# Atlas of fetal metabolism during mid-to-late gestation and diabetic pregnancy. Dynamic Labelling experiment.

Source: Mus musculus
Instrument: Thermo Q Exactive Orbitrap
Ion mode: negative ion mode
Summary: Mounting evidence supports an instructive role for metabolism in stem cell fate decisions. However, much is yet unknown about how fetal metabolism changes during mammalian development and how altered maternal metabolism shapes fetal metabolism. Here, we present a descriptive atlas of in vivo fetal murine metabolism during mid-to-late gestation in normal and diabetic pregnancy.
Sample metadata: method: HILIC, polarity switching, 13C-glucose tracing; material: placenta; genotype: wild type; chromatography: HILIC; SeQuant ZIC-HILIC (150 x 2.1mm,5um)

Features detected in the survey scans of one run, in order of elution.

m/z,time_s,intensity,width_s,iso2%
249.0906,190,1.6e4,20,-
171.9991,190,1.4e4,95,-
122.0345,190,1.4e4,16,-
124.0502,190,1.3e4,23,-
234.9206,190,1.2e4,23,-
381.9039,190,8.7e3,29,-
258.1452,193,7.3e4,39,-
252.0870,193,6.6e4,26,-
158.0445,193,2.7e4,46,-
201.0871,193,2.5e4,26,-
275.9345,193,2.4e4,113,-
238.0865,193,2.3e4,20,-
124.0390,193,1.4e4,110,-
330.9180,193,1.4e4,39,-
314.9045,193,1.3e4,33,-
144.0554,193,1.2e4,19,-
154.0497,193,1.0e4,52,-
89.0415,193,1.0e4,59,-
214.0706,193,9.8e3,42,-
146.0711,193,9.4e3,19,-
136.9900,197,8.6e4,19,-
149.0456,197,5.3e4,23,-
248.1132,197,2.9e4,29,-
222.0761,197,2.9e4,26,-
181.0859,197,2.1e4,32,-
310.1151,197,1.7e4,20,-
301.9308,197,1.4e4,97,-
278.9278,197,1.2e4,71,-
213.1486,197,9.3e3,23,-
261.0432,200,1.5e5,23,-
79.9555,200,9.9e4,26,-
423.0891,200,8.0e4,13,-
151.0112,200,2.1e4,13,-
266.1507,200,1.7e4,129,-
282.0979,200,1.5e4,39,-
255.0971,200,1.5e4,20,-
120.0441,200,9.3e3,26,-
325.1066,203,6.0e4,26,-
154.9973,203,4.2e4,16,-
128.9405,203,3.8e4,13,-
